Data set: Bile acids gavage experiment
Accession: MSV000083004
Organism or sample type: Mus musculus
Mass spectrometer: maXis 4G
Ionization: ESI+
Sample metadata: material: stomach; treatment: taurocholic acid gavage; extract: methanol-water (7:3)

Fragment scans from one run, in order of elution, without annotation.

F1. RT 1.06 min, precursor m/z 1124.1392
<mzs>132.1040 203.1396 204.1425 260.1591 922.0090 923.0297</mzs>
<intensities>7 100 10 3 21 5</intensities>

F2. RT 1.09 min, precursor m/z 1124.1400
<mzs>132.1040 157.1348 203.1393 204.1409 922.0112</mzs>
<intensities>9 5 100 12 11</intensities>

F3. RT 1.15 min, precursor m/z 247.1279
<mzs>84.0865 85.0448 86.1026 87.1072 88.0429 96.0504 96.0837 98.0266 98.0515 99.0104 99.0303 109.0690 110.0285 111.0296 113.1092 114.1101 124.0448 138.0970 141.1054 142.1096 156.1073 184.1060</mzs>
<intensities>8 22 86 7 11 12 11 8 28 13 8 6 100 9 76 8 16 5 81 10 7 4</intensities>

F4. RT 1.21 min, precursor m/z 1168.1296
<mzs>132.1081 176.0918 201.1276 212.0882 229.1150 247.1280 248.1332 249.1207 403.2489 809.7007 922.0068</mzs>
<intensities>7 3 4 4 11 100 18 5 3 3 14</intensities>

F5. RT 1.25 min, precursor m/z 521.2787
<mzs>86.1003 125.1145 129.0754 132.1026 141.0656 143.1231 156.0773 181.0954 197.1297 198.1332 209.1427 212.1441 213.1523 225.1203 242.1404 243.1338 244.1375 310.1606 313.1438 404.8228 405.9984 472.1364</mzs>
<intensities>14 5 4 32 5 14 6 5 85 15 4 5 5 13 7 100 19 4 4 4 4 4</intensities>

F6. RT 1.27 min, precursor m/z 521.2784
<mzs>84.0530 86.1026 102.0579 119.0860 129.0639 132.1060 144.0679 169.0981 185.1531 191.1032 197.1297 198.1329 208.1108 215.1338 225.1223 243.1018 243.1336 244.1344 259.1112 261.1418 262.1150 262.1412</mzs>
<intensities>7 8 14 4 8 45 8 6 5 4 98 14 4 5 5 10 100 14 5 15 5 5</intensities>

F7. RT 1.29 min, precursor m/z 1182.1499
<mzs>197.1285 198.1377 243.1320 244.1350 260.1593 261.0873 261.1431 262.1486 263.1482 264.2114 284.1671 311.1154 377.1635 651.1897 665.3035 825.2020</mzs>
<intensities>4 3 100 5 3 3 69 12 3 3 4 3 3 4 4 3</intensities>

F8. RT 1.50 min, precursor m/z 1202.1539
<mzs>182.0827 281.1471 282.1519 283.1278 414.1930 451.2364</mzs>
<intensities>15 100 15 16 3 3</intensities>

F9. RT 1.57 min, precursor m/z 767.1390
<mzs>146.1199 200.1089 622.0295 623.0331</mzs>
<intensities>10 4 100 18</intensities>

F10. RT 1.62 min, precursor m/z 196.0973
<mzs>85.0836 91.0383 91.0599 92.0652 93.0661 94.0463 107.0526 108.0556 109.0594 111.0482 119.0543 120.0575 121.0332 122.0395 136.0811 137.0618 138.0710 151.0059</mzs>
<intensities>4 3 100 12 5 8 49 4 4 6 24 3 32 13 10 28 4 4</intensities>

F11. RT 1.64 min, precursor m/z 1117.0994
<mzs>107.0527 119.0545 136.0774 137.0633 137.0838 179.0724 196.0985 197.1003 922.0270 923.0095</mzs>
<intensities>3 5 13 5 4 19 100 13 11 4</intensities>

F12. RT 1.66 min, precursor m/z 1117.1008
<mzs>179.0718 180.0790 196.0977 197.1003 922.0046</mzs>
<intensities>24 4 100 14 9</intensities>

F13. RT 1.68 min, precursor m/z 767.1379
<mzs>86.1027 146.1198 622.0283 623.0298</mzs>
<intensities>3 18 100 18</intensities>

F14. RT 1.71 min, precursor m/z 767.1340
<mzs>86.1022 146.1201 182.0809 621.8845 622.0267 623.0287 624.0305</mzs>
<intensities>6 14 3 4 100 18 4</intensities>

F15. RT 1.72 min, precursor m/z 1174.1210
<mzs>166.0887 207.1149 235.1029 253.1184 254.1183 922.0031</mzs>
<intensities>11 5 5 100 16 6</intensities>

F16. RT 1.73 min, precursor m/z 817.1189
<mzs>119.0531 136.0774 137.0644 179.0706 196.0957 253.1188 482.2118 497.7219 534.7323 603.2067 622.0293 623.0254</mzs>
<intensities>6 53 7 33 76 5 6 8 5 6 100 8</intensities>

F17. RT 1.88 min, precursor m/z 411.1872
<mzs>115.0883 120.0836 129.1060 131.0852 135.0771 136.0777 147.0441 150.0955 159.0808 165.0529 166.0629 171.0682 182.0611 182.0874 187.0482 229.0492 243.1462 253.1143 254.0922 315.1920 339.2300</mzs>
<intensities>9 6 11 11 6 100 8 5 21 8 5 6 5 18 7 8 6 6 6 7 6</intensities>

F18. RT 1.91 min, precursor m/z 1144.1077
<mzs>166.0903 177.1068 223.1079 224.1076 302.1143 303.1248 922.0110 923.0200 924.0492 1041.4255 1136.5760</mzs>
<intensities>9 13 100 9 9 5 50 16 7 6 6</intensities>

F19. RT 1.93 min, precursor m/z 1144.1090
<mzs>120.0801 177.1005 223.1078 224.1108 424.2263 426.2479 742.2392 922.0095 923.0096 924.0162</mzs>
<intensities>9 9 100 11 6 5 5 51 20 5</intensities>

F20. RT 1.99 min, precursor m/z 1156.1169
<mzs>53.9905 104.0560 127.0866 147.0472 164.0770 165.0772 175.0878 203.0862 231.1531 233.1560 235.0416 235.1114 236.1149 237.1149 754.7859 922.0101</mzs>
<intensities>3 4 3 5 26 6 10 5 4 3 5 100 16 10 4 4</intensities>

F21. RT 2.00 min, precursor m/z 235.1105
<mzs>87.0313 91.0613 93.0497 94.0582 95.0654 99.0940 103.0578 105.0616 106.0550 112.0432 113.0656 116.0740 120.0841 128.0628 142.9990 147.0510 166.0914 167.1555 186.1314</mzs>
<intensities>9 8 5 5 5 5 36 9 6 5 5 5 100 8 5 11 7 6 7</intensities>

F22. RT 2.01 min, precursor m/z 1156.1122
<mzs>164.0770 166.0883 203.0843 231.1665 235.1115 236.1123 237.1231 238.1218 922.0103</mzs>
<intensities>15 11 5 7 100 15 50 6 7</intensities>

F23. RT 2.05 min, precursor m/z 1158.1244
<mzs>164.0763 165.0762 166.0884 235.1104 236.1145 237.1237 238.1262 922.0103</mzs>
<intensities>6 4 19 20 4 100 17 10</intensities>

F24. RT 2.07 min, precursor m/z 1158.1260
<mzs>166.0899 235.1095 237.1227 238.1248 922.0057 923.0133</mzs>
<intensities>21 15 100 14 7 3</intensities>

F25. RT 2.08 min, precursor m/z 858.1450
<mzs>116.0636 120.0847 164.0811 166.0863 176.0974 191.1209 235.1032 235.1266 237.1238 238.1292 547.2570 610.1220 621.9534 622.0286 623.0397</mzs>
<intensities>4 4 5 29 4 6 3 3 67 10 4 3 7 100 9</intensities>

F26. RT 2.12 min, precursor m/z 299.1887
<mzs>84.0491 84.0857 86.1019 91.0617 107.0509 110.0750 111.0979 129.1056 136.0842 156.0792 157.0832 162.1271 185.1648 188.1446 189.1192 199.1104 199.1833 225.0990 227.1791 239.1180 243.1115 294.1542</mzs>
<intensities>7 32 21 7 11 67 7 9 13 100 17 8 17 7 8 7 7 29 9 9 29 7</intensities>

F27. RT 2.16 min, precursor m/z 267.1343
<mzs>84.0467 84.0856 86.1054 91.0586 93.0750 103.0567 107.0544 108.0883 110.0737 114.1067 119.0572 120.0846 125.0721 130.0700 131.0511 136.0823 139.0950 144.0812 147.0896 158.1090 162.1104 169.0624</mzs>
<intensities>4 24 4 14 4 36 16 4 9 5 4 100 9 6 10 5 4 4 4 4 4 4</intensities>

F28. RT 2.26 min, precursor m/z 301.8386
<mzs>84.0509 84.0861 86.1030 110.0766 112.0912 120.0838 129.0696 129.1050 136.0823 147.1147 156.0794 158.0910 175.1235 187.1081 191.1188 209.1084 222.1279 227.0726 239.1530 240.1327 244.0933 253.1615</mzs>
<intensities>19 37 13 44 23 100 11 69 16 14 12 13 19 25 15 13 14 13 15 14 11 11</intensities>

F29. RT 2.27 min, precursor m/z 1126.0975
<mzs>146.0607 188.0715 189.0722 205.0972 206.1000 922.0177 923.0076</mzs>
<intensities>4 87 11 100 12 21 4</intensities>

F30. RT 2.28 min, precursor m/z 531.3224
<mzs>115.0898 129.1063 143.0838 173.0937 175.1188 198.1223 216.1359 223.1183 229.1509 241.1320 244.1276 259.1425 271.1769 288.2008 312.1683 372.2225 383.2006 389.2491 400.2336 418.2373 419.2411 531.3227</mzs>
<intensities>12 6 13 8 11 6 12 6 7 35 10 15 34 6 7 10 7 6 15 100 17 96</intensities>

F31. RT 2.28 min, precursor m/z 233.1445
<mzs>86.1028 93.0490 95.0650 97.0633 98.0683 98.1015 110.0750 111.0787 120.0833 129.1038 130.0664 130.1113 132.0796 137.0817 141.0691 144.0798 156.0792 157.0856 185.1079 185.1721 195.1060 195.1311</mzs>
<intensities>5 7 6 3 4 5 100 5 12 6 9 4 5 4 3 6 65 6 6 5 5 4</intensities>

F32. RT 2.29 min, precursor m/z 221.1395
<mzs>82.0686 84.0859 85.0422 103.0582 103.0937 110.0685 115.0935 116.0750 120.0631 120.0841 121.0888 129.1058 130.0863 133.9641 144.0260 147.0485 150.0891 158.0966 166.0920 188.9242 196.0724 209.1393</mzs>
<intensities>4 23 5 15 4 4 4 5 5 100 7 21 9 4 4 5 4 4 4 4 5 7</intensities>

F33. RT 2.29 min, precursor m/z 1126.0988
<mzs>146.0696 188.0715 205.0975 206.0994 922.0185</mzs>
<intensities>3 82 100 12 10</intensities>

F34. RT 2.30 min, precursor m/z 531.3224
<mzs>113.0733 115.0901 129.1065 143.0837 158.0913 173.0941 175.1208 199.1091 215.1106 216.1362 223.1181 241.1296 242.1335 244.1252 259.1414 271.1762 312.1647 372.2244 400.2254 418.2416 419.2424 531.3269</mzs>
<intensities>8 24 7 11 6 9 20 8 7 9 7 30 7 7 7 37 9 14 10 100 21 97</intensities>

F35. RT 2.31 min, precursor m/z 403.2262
<mzs>84.0856 104.0575 129.1057 130.0904 131.1196 141.1040 144.0679 147.1141 155.0832 157.0972 158.1005 183.1522 185.1657 187.1077 203.1223 212.1025 213.1259 215.1426 244.1648 286.1343 341.2217 401.2815</mzs>
<intensities>17 16 100 14 13 13 30 17 17 12 22 22 20 16 35 15 14 15 47 11 25 13</intensities>

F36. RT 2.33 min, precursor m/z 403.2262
<mzs>84.0876 86.1028 104.0564 110.0737 127.0889 129.1057 130.1079 144.0699 147.1169 158.1045 161.0934 183.1507 185.1666 203.1215 205.1098 213.1213 226.1581 240.1362 244.1658 255.0999 283.1438 341.2163</mzs>
<intensities>26 14 27 19 15 100 21 31 15 19 26 44 15 49 13 13 13 16 59 22 15 38</intensities>

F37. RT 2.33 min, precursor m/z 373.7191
<mzs>84.0876 86.1033 102.0581 110.0750 129.1058 141.1056 144.0666 144.1050 147.0767 155.0838 157.1001 161.1277 162.0760 187.1097 195.1191 201.1228 212.1088 225.1271 258.1490 258.1799 283.1396 355.2315</mzs>
<intensities>45 10 10 36 100 14 12 18 10 15 17 15 13 28 13 14 13 14 15 73 10 47</intensities>

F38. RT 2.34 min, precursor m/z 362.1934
<mzs>86.1026 110.0769 119.0877 120.0870 128.1103 129.0687 129.1034 140.0751 144.0642 148.0605 162.0756 173.1286 184.1085 185.1087 185.1650 187.1460 195.0805 201.1238 213.0879 215.1425 233.1525 247.1271</mzs>
<intensities>31 48 23 16 20 15 77 39 23 15 24 54 35 23 100 25 21 28 25 15 15 27</intensities>

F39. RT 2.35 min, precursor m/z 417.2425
<mzs>84.0495 84.0872 86.1027 110.0745 112.0902 116.0736 120.0889 129.0685 129.1075 130.0964 141.0686 155.1226 158.0975 173.1297 175.1198 176.1256 197.1330 201.1246 212.1402 225.1191 271.1744 417.2435</mzs>
<intensities>10 12 34 28 26 27 10 12 13 12 11 9 25 18 100 12 25 9 9 13 23 59</intensities>

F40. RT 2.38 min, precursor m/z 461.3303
<mzs>84.0872 110.0756 116.0746 117.0797 129.1033 130.1047 132.1057 144.0669 147.0766 155.0830 155.1157 168.1070 173.0953 185.1303 185.1662 196.1502 212.1023 214.1181 229.1541 231.1715 232.1740 347.2073</mzs>
<intensities>13 9 35 6 12 8 37 8 7 14 8 6 13 5 14 5 6 7 6 100 11 8</intensities>

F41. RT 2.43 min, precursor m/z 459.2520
<mzs>84.0868 86.1004 101.0760 116.0752 129.0676 129.1053 132.1047 143.1188 166.0483 183.0781 185.0906 195.0816 197.1285 200.0994 226.1211 229.1550 231.1698 240.0975 242.1505 243.1338 260.1621 311.1313</mzs>
<intensities>18 26 19 52 22 82 49 22 19 60 18 19 66 51 31 28 44 48 100 84 23 17</intensities>

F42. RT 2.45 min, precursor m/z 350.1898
<mzs>84.0867 104.0564 110.0760 112.0910 120.0848 129.1052 130.0524 133.0662 136.0775 157.1103 169.1385 175.1204 183.1133 183.1516 201.1233 205.0960 211.1549 219.1503 228.1816 256.1744 282.1947 299.2193</mzs>
<intensities>43 19 54 30 86 100 19 36 53 22 22 20 20 20 40 19 34 21 24 37 22 33</intensities>

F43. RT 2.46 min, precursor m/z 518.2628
<mzs>84.0865 110.0761 129.1043 141.1066 147.0770 155.0873 169.0982 170.0976 216.0927 217.0879 217.1190 218.1229 234.1062 235.1213 244.0940 260.1590 282.1809 283.1832 347.1926 369.2139 515.2811 516.2825</mzs>
<intensities>8 25 20 21 27 9 100 9 13 8 44 11 45 9 14 9 55 14 9 17 54 45</intensities>

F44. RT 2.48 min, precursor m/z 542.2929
<mzs>110.0738 129.1068 141.0675 141.1057 143.1201 158.0970 169.0643 169.0962 171.1123 186.0856 187.1085 188.1054 197.1260 199.1126 203.1210 212.1037 242.1481 258.1463 258.1812 267.0999 312.1630 356.1876</mzs>
<intensities>21 38 11 14 38 13 11 20 43 22 100 11 11 12 17 11 30 15 12 16 11 13</intensities>

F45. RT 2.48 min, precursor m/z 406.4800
<mzs>84.0507 84.0864 86.1027 110.0749 119.0546 120.0841 129.1044 130.0523 136.0783 156.0791 157.1334 159.1119 171.1145 172.1103 199.1070 201.1209 213.0839 227.1013 239.0997 245.1132 248.1189 355.2271</mzs>
<intensities>28 25 20 37 17 27 100 22 91 16 18 18 20 16 32 17 15 19 15 19 18 21</intensities>

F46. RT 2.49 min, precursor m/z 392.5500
<mzs>84.0861 86.1020 102.0581 110.0744 120.0844 129.1040 130.0535 130.0867 143.1206 147.0794 156.0788 157.1362 166.0641 171.0771 175.1195 186.1244 187.0658 195.1157 199.1789 207.0966 219.1491 226.1232</mzs>
<intensities>59 29 20 56 34 100 31 18 34 24 42 16 17 21 21 16 16 16 16 25 21 16</intensities>

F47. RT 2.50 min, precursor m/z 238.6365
<mzs>84.0871 86.1001 104.0558 110.0765 112.0901 113.0962 115.0889 120.0842 127.0894 129.1047 130.0638 133.0346 138.0593 140.0847 152.0850 155.0826 172.1084 180.0777 185.1038 197.1038 198.1080 214.1294</mzs>
<intensities>12 5 8 11 10 4 23 15 6 5 6 11 38 5 6 13 11 17 5 100 10 26</intensities>

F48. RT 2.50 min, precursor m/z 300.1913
<mzs>84.0868 86.1016 110.0753 112.0913 115.0886 120.0850 128.1090 129.1053 136.0767 155.0987 173.1294 175.1218 185.1012 186.0914 187.0728 197.1032 201.1266 202.1285 212.1435 217.1080 229.1533 237.1327</mzs>
<intensities>31 39 100 37 21 31 26 47 26 21 86 21 24 25 29 29 77 18 25 28 16 22</intensities>

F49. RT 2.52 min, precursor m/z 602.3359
<mzs>169.0989 204.0998 214.1219 228.1333 229.1572 244.0925 244.1315 266.1205 280.1668 288.1504 289.1600 298.1705 332.1457 342.1592 359.1891 375.1814 382.2069 390.1899 483.2390 584.3001 593.3452 602.3333</mzs>
<intensities>9 8 11 7 10 8 13 8 8 21 16 7 14 10 7 10 17 8 11 9 7 100</intensities>

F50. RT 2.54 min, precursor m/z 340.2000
<mzs>84.0881 86.1031 110.0752 112.0914 115.0904 120.0837 129.1054 130.1077 136.0779 141.1053 156.0779 172.1093 173.1295 174.1325 175.1185 197.1043 201.1240 211.1192 212.1393 239.1492 255.1426 272.1699</mzs>
<intensities>20 19 100 33 17 22 73 15 30 15 50 17 88 16 23 22 13 15 17 13 26 13</intensities>

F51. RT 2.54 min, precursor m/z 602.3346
<mzs>86.1038 129.1074 169.0972 185.0924 186.1247 187.0748 204.0997 214.1208 228.1354 244.1337 256.1322 270.1463 283.1467 288.1547 289.1559 295.1680 297.1570 315.1647 375.1845 376.1920 382.2098 483.2464</mzs>
<intensities>8 7 19 7 9 9 15 12 13 8 13 9 10 100 20 19 7 25 28 7 11 9</intensities>

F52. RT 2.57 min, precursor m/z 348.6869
<mzs>84.0875 86.1016 110.0754 120.0845 129.1057 136.0777 137.0787 141.0691 143.1206 166.0876 169.0586 173.1296 175.0879 187.1090 195.0861 200.0672 225.1020 240.1358 246.0802 262.1385 278.1219 296.1344</mzs>
<intensities>49 17 72 45 100 88 18 41 19 26 20 32 30 37 23 19 19 20 18 19 29 39</intensities>

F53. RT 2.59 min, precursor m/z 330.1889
<mzs>84.0868 86.1024 110.0767 115.0895 116.0737 120.0841 129.1057 130.0876 130.1057 136.0787 141.1037 143.1185 144.0689 156.0797 176.1235 183.1160 183.1524 185.1679 197.1021 209.0964 253.1598 262.1364</mzs>
<intensities>38 25 28 10 10 50 100 10 14 20 11 12 19 12 11 10 12 10 19 13 10 11</intensities>

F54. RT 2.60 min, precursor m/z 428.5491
<mzs>84.0851 86.1013 110.0744 129.1050 130.0532 136.0774 143.1207 147.0783 156.0793 157.1363 171.1143 215.1371 226.1556 229.1240 240.1372 243.1336 244.1325 260.1595 261.1610 284.1947 341.1805 375.2237</mzs>
<intensities>9 14 9 61 19 7 17 100 8 7 45 8 19 7 7 6 6 72 8 7 8 11</intensities>

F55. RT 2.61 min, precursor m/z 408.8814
<mzs>102.0593 110.0755 129.1054 136.0775 155.0893 157.1010 167.0842 172.0605 173.1300 175.1213 181.0617 182.0813 185.0950 199.0715 201.1239 217.0826 242.1131 245.0772 277.1404 286.1881 303.2129 312.1790</mzs>
<intensities>20 30 39 18 18 24 19 13 66 15 47 12 21 37 30 100 13 33 17 13 13 12</intensities>

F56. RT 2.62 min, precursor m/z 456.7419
<mzs>84.0858 110.0757 129.1052 130.0894 147.1153 166.0617 171.1162 186.0865 209.1402 220.1095 223.1549 237.1347 240.1385 244.1278 251.1512 258.1466 272.1621 276.1558 299.1677 347.1896 407.2079 456.7398</mzs>
<intensities>35 63 84 44 40 69 25 49 48 44 33 100 21 37 32 20 26 27 26 32 20 20</intensities>

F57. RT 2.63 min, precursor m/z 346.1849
<mzs>83.0644 84.0504 84.0858 86.1019 91.0601 98.0642 102.0583 110.0760 112.0904 119.0537 120.0831 125.0746 129.1048 136.0793 144.0685 150.0614 162.0784 169.1334 170.1390 185.1030 198.1254 235.1161</mzs>
<intensities>10 32 34 49 32 10 26 76 16 26 33 12 17 81 100 14 54 26 10 14 11 11</intensities>

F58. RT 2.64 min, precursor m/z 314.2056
<mzs>84.0868 86.1017 91.0593 93.0492 103.0572 105.0748 110.0751 112.0902 115.0888 120.0852 124.1152 129.1050 130.0688 130.0906 132.0834 136.0785 139.0883 157.1082 169.0729 197.1117 199.0685 241.1255</mzs>
<intensities>44 65 21 9 12 10 100 33 14 49 15 53 15 9 9 33 14 17 9 9 9 10</intensities>

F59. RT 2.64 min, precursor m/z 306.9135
<mzs>84.0863 86.1019 102.0601 110.0752 112.0921 115.0898 120.0856 129.1057 136.0771 156.0788 157.1079 172.1106 173.1304 175.1184 183.1504 185.1046 195.1139 197.1049 201.1231 212.1416 237.1360 254.1629</mzs>
<intensities>69 24 17 100 26 36 71 96 18 12 11 12 27 21 20 17 11 15 14 11 16 12</intensities>

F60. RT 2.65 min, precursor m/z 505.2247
<mzs>84.0846 104.0574 120.0830 129.1060 155.0809 171.1511 172.1515 199.1463 200.1019 201.1222 228.1350 230.0898 241.0851 244.0900 244.1303 250.1240 259.0982 287.0984 413.1355 438.1785 502.2969 503.2962</mzs>
<intensities>11 7 12 20 8 100 12 37 11 7 8 8 7 9 8 16 8 9 7 10 10 11</intensities>
